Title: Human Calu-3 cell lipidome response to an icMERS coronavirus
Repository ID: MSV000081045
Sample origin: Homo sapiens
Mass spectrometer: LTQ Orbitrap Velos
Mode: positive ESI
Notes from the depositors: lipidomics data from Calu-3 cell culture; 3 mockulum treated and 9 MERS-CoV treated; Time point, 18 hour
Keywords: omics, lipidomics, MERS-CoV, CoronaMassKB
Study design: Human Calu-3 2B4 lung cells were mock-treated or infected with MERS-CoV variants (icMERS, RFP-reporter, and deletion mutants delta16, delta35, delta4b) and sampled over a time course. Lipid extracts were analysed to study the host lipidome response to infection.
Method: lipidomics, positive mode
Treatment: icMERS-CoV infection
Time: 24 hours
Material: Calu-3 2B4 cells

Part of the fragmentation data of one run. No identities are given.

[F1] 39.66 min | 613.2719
Dominant [over 40%]: m/z 357.2121 595.6502 596.6197
Intermediate [10 to 40%]: m/z 251.2049 301.0226 355.2052 356.1973 358.2159 472.6754 483.7328 528.2502 537.4537 539.4921 553.5129 594.6674 605.0646
Minor [up to 10%]: m/z 331.2270 377.4430

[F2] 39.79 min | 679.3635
Dominant [over 40%]: m/z 184.0913 561.6129 594.1602 619.5943 623.4177 660.7086 661.5699 662.6596
Intermediate [10 to 40%]: m/z 181.0704 267.2546 389.0089 483.8944 567.6047 575.7644 616.1726 618.2026 622.2690 643.4059

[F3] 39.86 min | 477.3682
Dominant [over 40%]: m/z 459.4752 460.3665
Intermediate [10 to 40%]: m/z 373.2929 417.3403 419.5043 432.3990 441.4015 458.8214
Minor [up to 10%]: m/z 297.3257 361.2093 393.0901 401.3242 416.4017 418.2726 421.4279 431.4365 433.3214 468.8565

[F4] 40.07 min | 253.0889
Dominant [over 40%]: m/z 235.2084
Intermediate [10 to 40%]: m/z 193.0553 195.1921 196.2283 197.1434 211.1063
Minor [up to 10%]: m/z 95.1024 115.1516 123.1310 137.1013 138.0687 149.1732 153.0865 171.0961 177.1820 179.2332 207.2434 225.2134

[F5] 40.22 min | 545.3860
Dominant [over 40%]: m/z 527.4780 528.5276
Intermediate [10 to 40%]: m/z 206.9538 460.1570 487.3289 499.8987 500.5543
Minor [up to 10%]: m/z 262.2802 279.3487 305.3411 357.1201 397.4222 451.5007 457.7307 468.2340 485.2675 486.2342 489.4148

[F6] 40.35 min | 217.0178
Dominant [over 40%]: m/z 217.0179
Intermediate [10 to 40%]: m/z 155.0703 173.0807
Minor [up to 10%]: m/z 91.9021 111.0438 114.0909 130.9056 157.0968 165.1086 199.0979

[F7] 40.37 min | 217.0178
Dominant [over 40%]: m/z 155.0210 157.1009 173.1051 199.1851
Intermediate [10 to 40%]: m/z 157.9558
Minor [up to 10%]: m/z 71.9677 93.1145 111.0220 128.9629 129.9952 135.0122 144.1048 161.1636 174.9300 188.9347

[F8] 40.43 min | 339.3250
Dominant [over 40%]: m/z 95.0852 97.1008 109.1009 123.1167 267.2679 285.2786
Intermediate [10 to 40%]: m/z 111.1166 121.1010 135.1167 137.1323 249.2579
Minor [up to 10%]: m/z 125.1322 139.1115 149.1324 151.1480 165.1636 247.2421 265.2521

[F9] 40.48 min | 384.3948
Dominant [over 40%]: m/z 323.3102
Intermediate [10 to 40%]: m/z 311.3221 324.3944 367.3900
Minor [up to 10%]: m/z 91.0081 107.1072 133.0381 143.0425 171.0696 239.1564 253.2392 270.2540 297.2898 329.3426 340.2014 348.7308 349.3552 356.4283

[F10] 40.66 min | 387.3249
Dominant [over 40%]: m/z 201.0956
Intermediate [10 to 40%]: m/z 219.1157 369.3974
Minor [up to 10%]: m/z 173.1022 202.0944 217.1688 243.2452 313.3063

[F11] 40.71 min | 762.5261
Dominant [over 40%]: m/z 183.9254 577.5901 744.7098
Intermediate [10 to 40%]: m/z 282.9596 480.3564 507.2091 745.6971
Minor [up to 10%]: m/z 185.0991 424.4678 474.2896 481.2528 504.1221 505.3339 664.2045 677.2346 704.7758 741.9953 746.4141

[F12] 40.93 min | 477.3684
Dominant [over 40%]: m/z 459.3862
Intermediate [10 to 40%]: m/z 417.3430 419.2243 432.3972 460.3949
Minor [up to 10%]: m/z 193.1353 225.1123 305.2941 367.2276 379.3180 391.0565 392.3003 393.1805 403.3006 421.4058 429.4699 433.0894 441.4104

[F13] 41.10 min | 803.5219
Dominant [over 40%]: m/z 184.0732 339.2891
Intermediate [10 to 40%]: m/z 185.0770 293.2259 311.2360 385.2742
Minor [up to 10%]: m/z 155.0102 185.8304 223.7543 269.2278 274.0917 318.9526 381.4130 463.2236 489.0880 575.5074 590.7698 626.3002

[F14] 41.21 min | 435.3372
Dominant [over 40%]: m/z 322.9268 417.4169
Intermediate [10 to 40%]: m/z 85.0949 98.9982 127.0764 128.0843 141.1128 142.0751 276.1422 277.1606 290.1823 291.2386 294.1616 295.2638 324.0648 324.9736 377.4500 418.2750

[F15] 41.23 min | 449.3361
Dominant [over 40%]: m/z 431.3909
Intermediate [10 to 40%]: m/z 389.2576 393.1264 395.4671 432.4482
Minor [up to 10%]: m/z 95.0817 143.1755 246.2506 305.2818 313.3151 363.4465 365.1943 368.2533 391.2592 403.1624 413.5000 417.5090 433.2416

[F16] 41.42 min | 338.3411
Dominant [over 40%]: m/z 303.2024 321.3622
Intermediate [10 to 40%]: m/z 212.1149 240.2112 247.2670 254.1204 265.3056 268.2500 282.2390 296.2823 320.3553
Minor [up to 10%]: m/z 95.0490 109.0065 134.9559 137.0222 184.0864 198.1521 226.2790

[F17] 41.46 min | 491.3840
Dominant [over 40%]: m/z 473.4197
Intermediate [10 to 40%]: m/z 323.1492 417.4079 431.4763 433.3344 435.3956 455.4435 474.4243
Minor [up to 10%]: m/z 290.9793 401.4270 403.3006 445.5310 449.3920 456.4153 463.2234 464.2579 475.4391 483.3610

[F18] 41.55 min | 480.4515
Dominant [over 40%]: m/z 435.3908 462.4387 463.3974
Intermediate [10 to 40%]: m/z 339.3581 420.3542 421.2277 423.2986 434.4752 437.1435 464.4706 472.1068
Minor [up to 10%]: m/z 253.1105 286.3350 393.4226 395.2759 438.2556 444.3806 445.3817

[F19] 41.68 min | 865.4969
Dominant [over 40%]: m/z 463.2197 509.2040 865.4960
Intermediate [10 to 40%]: m/z 481.2297 527.2135
Minor [up to 10%]: m/z 124.9374

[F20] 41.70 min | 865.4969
Dominant [over 40%]: m/z 463.2992 509.2688
Intermediate [10 to 40%]: m/z 847.6490
Minor [up to 10%]: m/z 464.3213 510.3554

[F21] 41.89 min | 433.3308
Dominant [over 40%]: m/z 85.0480 127.0470 141.0704 275.0749 289.1324
Intermediate [10 to 40%]: m/z 99.0426 293.1747 307.1866
Minor [up to 10%]: m/z 148.9616

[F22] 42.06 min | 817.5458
Dominant [over 40%]: m/z 184.0730 195.0027 433.2313 461.2046 463.2186
Intermediate [10 to 40%]: m/z 313.2726 479.2172 487.2198 505.2331 645.4788 650.3134
Minor [up to 10%]: m/z 181.9761 196.8777 223.7967 411.3468 668.5378 693.2388 799.4800

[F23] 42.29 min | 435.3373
Dominant [over 40%]: m/z 127.0788 128.0376 141.0726 142.0303 276.2529 277.1397 290.1720 291.2352 417.4530
Intermediate [10 to 40%]: m/z 275.1757 295.2180 308.1974 309.2598 323.0540 324.8633 377.4061 399.3878 418.3835

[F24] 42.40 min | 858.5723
Dominant [over 40%]: m/z 184.0730 283.0188
Intermediate [10 to 40%]: m/z 284.0237 576.5068
Minor [up to 10%]: m/z 115.0492 142.9534 203.0431 265.0096 295.0333 392.4568 407.7698 517.9673 574.3160 625.4539 688.5623 698.4499 740.2980 771.4818

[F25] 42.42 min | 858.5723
Dominant [over 40%]: m/z 282.9688 576.5945
Intermediate [10 to 40%]: m/z 183.9868 284.0016 503.1665 598.5192 673.5938 771.6622 798.7468 840.5571
Minor [up to 10%]: m/z 573.3225 616.7213 639.5974 672.6993 718.6710 799.7198 812.7600 849.6743

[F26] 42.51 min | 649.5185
Dominant [over 40%]: m/z 363.2519
Intermediate [10 to 40%]: m/z 455.4372
Minor [up to 10%]: m/z 203.1352 269.1593 339.3456 343.3294 345.2386 361.2926 631.5587

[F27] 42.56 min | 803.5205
Dominant [over 40%]: m/z 184.0733 339.2890
Intermediate [10 to 40%]: m/z 311.2365 385.2756
Minor [up to 10%]: m/z 95.0851 116.0029 145.8474 155.0109 185.0764 198.9740 268.7093 269.2274 293.2246 465.2386 582.9191

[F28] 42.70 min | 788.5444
Dominant [over 40%]: m/z 183.9594 603.6364 770.7089
Intermediate [10 to 40%]: m/z 771.6389
Minor [up to 10%]: m/z 184.9287 314.3009 328.2001 351.4211 388.3857 435.4171 599.8882 645.2106 665.4489 695.4236 700.6863 712.7134 729.6806 766.9408

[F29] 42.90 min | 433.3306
Dominant [over 40%]: m/z 126.9812 141.0072 275.0173 289.0505
Intermediate [10 to 40%]: m/z 85.0284 99.0361 148.9164 293.1023 307.2178
Minor [up to 10%]: m/z 320.9160

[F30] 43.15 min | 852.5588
Dominant [over 40%]: m/z 286.9761 765.5237 834.9821
Intermediate [10 to 40%]: m/z 623.5737 637.5422 651.2740 653.6361 669.8093 767.4402 792.6534 794.0197 821.8832 834.3689
Minor [up to 10%]: m/z 374.1021 544.2302 719.5818 766.4896 795.4578

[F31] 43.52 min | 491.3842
Dominant [over 40%]: m/z 473.5188
Intermediate [10 to 40%]: m/z 154.9780 270.2681 403.4214 431.4713 433.4456 435.3975 445.3764 446.4162 455.3941 474.4166
Minor [up to 10%]: m/z 351.2994 363.2850 389.2453 428.2740 429.2118 456.4513 475.5082

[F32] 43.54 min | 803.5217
Dominant [over 40%]: m/z 184.0733 339.2891
Intermediate [10 to 40%]: m/z 293.2261 311.2367 385.2743 803.5236
Minor [up to 10%]: m/z 95.0852 121.1018 129.0542 135.1158 155.0106 185.0787 213.1603 227.1799 269.2261

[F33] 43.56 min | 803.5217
Dominant [over 40%]: m/z 339.3473 385.2860 785.6017
Intermediate [10 to 40%]: m/z 293.1548 311.2466
Minor [up to 10%]: m/z 184.0246 269.1746 475.3293 529.5190 604.7687 649.5593 711.5738 729.6795 786.6192

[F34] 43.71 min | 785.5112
Dominant [over 40%]: m/z 475.2844
Intermediate [10 to 40%]: m/z 210.9337 265.2114 293.2115 303.3134 311.2209 321.2598 339.3742 349.2254 367.3458 503.4351 529.3666 600.6031 649.5820 767.6174
Minor [up to 10%]: m/z 183.9857 457.2959 725.6050

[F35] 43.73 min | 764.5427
Dominant [over 40%]: m/z 184.0733
Intermediate [10 to 40%]: m/z 185.0765 198.9739 764.5376
Minor [up to 10%]: m/z 158.8769 173.8271 257.2373 267.8852 318.3719 329.0355 339.0435 370.2684 460.9281 523.7969 618.5543 669.5229 717.2369

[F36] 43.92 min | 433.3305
Dominant [over 40%]: m/z 127.0156 141.0096 275.0839 289.0797
Intermediate [10 to 40%]: m/z 85.0484 99.0375 148.9477 293.1682 307.2559
Minor [up to 10%]: m/z 273.7979 320.9439 322.9462 415.4148

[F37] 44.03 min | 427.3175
Dominant [over 40%]: m/z 269.2093 315.2639 409.3866
Intermediate [10 to 40%]: m/z 129.0220 185.0789 287.2253 367.3909 371.4024 410.3521
Minor [up to 10%]: m/z 217.1023 255.2231 283.2061 309.2854 339.2853 342.9967 368.3098 369.4462 411.3628

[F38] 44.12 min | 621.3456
Dominant [over 40%]: m/z 621.3491
Intermediate [10 to 40%]: m/z 225.0676 415.1798
Minor [up to 10%]: m/z 161.0959 215.1433 223.0523 229.0989 239.0833 271.2056 279.1150 281.1302 285.1631 335.1769 337.1929 351.2109 433.1550 453.1237 509.1862

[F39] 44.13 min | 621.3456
Dominant [over 40%]: m/z 415.1839 565.3325
Intermediate [10 to 40%]: m/z 225.0033 229.0445 239.0330 335.2154 337.1997 416.2028 509.2367 603.7057
Minor [up to 10%]: m/z 161.1068 215.1696 226.1716 241.1487 271.1643 281.2074 566.3967 604.6454

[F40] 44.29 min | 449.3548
Dominant [over 40%]: m/z 141.0520 142.1151 291.1515 308.2036 309.2192 431.4958
Intermediate [10 to 40%]: m/z 85.0611 99.1049 143.1257 148.9125 289.1347 290.0931 307.2151 432.4688
Minor [up to 10%]: m/z 83.0572 389.4727 391.4267 393.2806

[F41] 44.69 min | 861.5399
Dominant [over 40%]: m/z 537.5355 601.5245
Intermediate [10 to 40%]: m/z 507.5394 518.6107 536.5508 599.7148 600.5578 843.3805
Minor [up to 10%]: m/z 264.2996 313.3397 314.3173 470.4220 676.8038 699.6274 798.8846 819.5355 844.3841 845.0225

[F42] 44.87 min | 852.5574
Dominant [over 40%]: m/z 183.9898
Intermediate [10 to 40%]: m/z 406.4453 568.4990 653.6735 765.5831 793.7503 809.6780 834.5786
Minor [up to 10%]: m/z 248.9925 286.9610 469.5576 524.4160 552.5949 592.5890 711.6896 767.6516 771.4722 793.0838

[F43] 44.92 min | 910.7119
Dominant [over 40%]: m/z 650.6603
Intermediate [10 to 40%]: m/z 283.0850 648.6816 649.7968 651.8378 791.7049 892.5939 893.5115
Minor [up to 10%]: m/z 284.9589 409.4478 441.3505 580.3019 668.4496 760.7257 793.6673 851.7512 852.7963 902.0624

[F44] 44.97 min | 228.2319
Dominant [over 40%]: m/z 128.0944 210.2226 211.0752
Intermediate [10 to 40%]: m/z 97.0199 169.0643 170.0827 175.2169 186.1916 193.1560 212.2072
Minor [up to 10%]: m/z 102.1073 126.1471 129.0837 141.1530 155.1054 164.0955 183.9171 192.2070

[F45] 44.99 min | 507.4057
Dominant [over 40%]: m/z 489.4295
Intermediate [10 to 40%]: m/z 447.4569 490.4016
Minor [up to 10%]: m/z 252.2547 253.0373 270.7519 281.2668 367.9946 389.3818 409.2579 437.0349 445.4727 450.2267 459.3589 461.4236 471.5174 477.4890 499.3217

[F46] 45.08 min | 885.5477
Dominant [over 40%]: m/z 369.2788 625.5189
Intermediate [10 to 40%]: m/z 184.0731 283.0196 313.2535 339.2903 394.7576
Minor [up to 10%]: m/z 124.1354 136.0934 223.9861 341.3193 355.6780 465.9614 475.3670 485.1194 603.5291 669.9051 695.0558

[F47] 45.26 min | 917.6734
Dominant [over 40%]: m/z 469.3531 470.3458 471.3510

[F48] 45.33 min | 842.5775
Dominant [over 40%]: m/z 500.6009 518.5525 680.7570 824.7209
Intermediate [10 to 40%]: m/z 463.3774 485.3383 657.7609 662.6888 735.7861 741.5285 807.1896
Minor [up to 10%]: m/z 349.4232 396.7076 486.2412 502.5735 782.5341 792.8682 806.5421

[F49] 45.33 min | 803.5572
Dominant [over 40%]: m/z 219.1742 220.1777
Intermediate [10 to 40%]: m/z 184.0732 221.1804

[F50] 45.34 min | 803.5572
Dominant [over 40%]: m/z 219.1700 220.1403 786.3937
Intermediate [10 to 40%]: m/z 221.1359 730.5538
Minor [up to 10%]: m/z 203.1060 204.1205 729.6776 784.9619

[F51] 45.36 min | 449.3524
Dominant [over 40%]: m/z 149.0233 150.0267
Intermediate [10 to 40%]: m/z 151.0285
Minor [up to 10%]: m/z 95.0843 119.0372 172.8166 343.0236 345.0688

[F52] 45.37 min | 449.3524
Dominant [over 40%]: m/z 141.0677 142.0695 290.2003 291.1637 308.2014 309.2012
Intermediate [10 to 40%]: m/z 85.0557 86.0266 99.0510 100.0884 143.0567 289.2637 307.1703 431.5064
Minor [up to 10%]: m/z 148.9254 167.9794

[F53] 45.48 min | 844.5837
Dominant [over 40%]: m/z 659.6899 672.6149
Intermediate [10 to 40%]: m/z 264.2390 488.2998 502.5610 504.6086 520.5994 645.5862 681.6328 743.6256 757.6161 785.7020 788.5703 826.5754
Minor [up to 10%]: m/z 184.0451 221.9304 460.2997 626.3882

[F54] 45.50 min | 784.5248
Dominant [over 40%]: m/z 184.0733
Intermediate [10 to 40%]: m/z 219.1742 220.1776 599.5008
Minor [up to 10%]: m/z 146.9823 203.1437 204.1470 207.9982 260.1649 261.1686 313.2725 346.1758 347.1799 437.3360 445.2345 459.2452 460.2515 601.5170

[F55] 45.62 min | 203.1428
Dominant [over 40%]: m/z 133.0932 161.0988 185.1760 188.2045
Intermediate [10 to 40%]: m/z 105.0436 109.9466 119.0546 121.1129 129.0190 134.0772 145.0490 148.1821 149.0376 150.0621 160.1328 174.8981 186.0770 193.0309

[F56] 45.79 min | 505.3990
Dominant [over 40%]: m/z 487.4348
Intermediate [10 to 40%]: m/z 319.2076 351.3124 377.3403 383.3875 447.4242 449.5183 459.4319 488.2277
Minor [up to 10%]: m/z 209.1705 227.1284 251.1188 373.0956 424.0935 433.3074 435.5248 448.1051 451.4577

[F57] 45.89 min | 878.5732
Dominant [over 40%]: m/z 618.5543 791.5838 793.6147
Intermediate [10 to 40%]: m/z 286.8977 577.6037 763.1138 792.6498 818.5293 819.8253 860.5941 861.6912
Minor [up to 10%]: m/z 184.0737 509.2238 597.5850 719.5435 724.6711 758.4344 820.5414

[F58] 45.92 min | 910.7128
Dominant [over 40%]: m/z 649.6763 650.7084 791.6911
Intermediate [10 to 40%]: m/z 282.9908 284.0278 285.1169 286.1347 626.4540 627.9849 628.6932 648.6758 651.6260 692.4606 806.5244 850.3997 851.6482 892.9035 893.6938

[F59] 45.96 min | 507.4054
Dominant [over 40%]: m/z 489.4752
Intermediate [10 to 40%]: m/z 447.4327 471.4834 490.5894
Minor [up to 10%]: m/z 151.1683 225.0518 307.1694 377.4177 389.3712 395.3009 407.2748 409.3195 434.5089 448.3116 450.1831 461.8164 463.4200 479.5170

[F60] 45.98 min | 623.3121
Dominant [over 40%]: m/z 267.2104 606.2995
Intermediate [10 to 40%]: m/z 321.9700 567.3793 605.6116
Minor [up to 10%]: m/z 249.2292 563.6111 604.3353

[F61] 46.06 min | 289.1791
Dominant [over 40%]: m/z 271.2252
Intermediate [10 to 40%]: m/z 105.0716 107.0868 178.0537 191.1327 205.2155 206.1430 225.0260 228.1104 230.1880 231.1599 245.1808 254.1824 257.1957 273.2617
Minor [up to 10%]: m/z 203.0594 207.1316 231.9268

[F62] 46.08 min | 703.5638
Dominant [over 40%]: m/z 184.0079
Intermediate [10 to 40%]: m/z 185.0031 186.0199 685.6212

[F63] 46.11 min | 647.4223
Dominant [over 40%]: m/z 535.2971 591.3593 647.4220
Minor [up to 10%]: m/z 479.2346

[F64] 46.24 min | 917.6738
Dominant [over 40%]: m/z 469.3936 470.3776 471.3824

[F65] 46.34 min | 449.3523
Dominant [over 40%]: m/z 141.0696 142.0822 289.1893 290.2178 291.1758
Intermediate [10 to 40%]: m/z 85.0527 86.0354 99.0231 100.0566 143.0792 308.2481 309.2271
Minor [up to 10%]: m/z 148.9760 149.9703 307.2063 431.5277

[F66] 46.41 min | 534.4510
Dominant [over 40%]: m/z 262.2526 479.2341
Intermediate [10 to 40%]: m/z 250.2528 280.2629 423.1708
Minor [up to 10%]: m/z 147.0086 272.2575 342.1392 379.0918 418.6516 435.8399 516.4726 520.3889

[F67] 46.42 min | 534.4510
Dominant [over 40%]: m/z 516.5044
Intermediate [10 to 40%]: m/z 479.2258 504.4924 517.5336
Minor [up to 10%]: m/z 262.2052 423.1814 474.2788 475.2712 492.4569 498.5530 525.4133

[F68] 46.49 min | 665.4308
Dominant [over 40%]: m/z 541.4772 591.3580 647.4230
Intermediate [10 to 40%]: m/z 146.9814 479.2377 497.2412 535.2983 553.3035
Minor [up to 10%]: m/z 157.9615 179.0156 180.9363 257.2291 285.2719 392.1035 540.4661 554.1451 617.7463

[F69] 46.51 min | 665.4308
Dominant [over 40%]: m/z 647.4777
Intermediate [10 to 40%]: m/z 541.5509 591.4343 609.3663

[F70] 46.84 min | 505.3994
Dominant [over 40%]: m/z 487.5095
Intermediate [10 to 40%]: m/z 445.3791 449.5144 460.4249 474.2831 488.4389 497.1218
Minor [up to 10%]: m/z 123.0882 309.2471 347.2554 351.1977 375.9386 385.8784 389.4619 407.2952 429.2929 433.5273 447.3781

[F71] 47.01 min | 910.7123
Dominant [over 40%]: m/z 283.0189
Intermediate [10 to 40%]: m/z 284.0224 628.5402
Minor [up to 10%]: m/z 105.9528 179.8974 224.1297 274.1466 285.0248 289.2656 333.2912 348.0204 484.9596 617.2338 639.9886 697.7481 744.0683

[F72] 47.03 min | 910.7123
Dominant [over 40%]: m/z 283.0028 650.6057
Intermediate [10 to 40%]: m/z 283.9918 628.5234 651.7117 668.4418 892.5835
Minor [up to 10%]: m/z 613.0708 629.7358 648.6390 649.6005 797.7374 811.3644 826.5332 850.6245 851.7482 869.1420 893.5499

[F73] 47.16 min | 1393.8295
Dominant [over 40%]: m/z 707.5491 930.4471 1137.7920 1247.6622 1320.6232
Intermediate [10 to 40%]: m/z 360.1833 393.4495 522.6044 540.3387 694.6885 1038.8236 1051.6824 1081.9319 1109.7635 1191.6752 1249.9382 1303.7643 1364.1183

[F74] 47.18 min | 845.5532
Dominant [over 40%]: m/z 264.2686 265.2719
Intermediate [10 to 40%]: m/z 184.0735 252.2678 282.2789 283.0180 459.2492 461.2648 505.2325 507.2466
Minor [up to 10%]: m/z 253.2721 283.2833 341.3055 441.2326 503.4995 505.5226 521.5118 563.4948
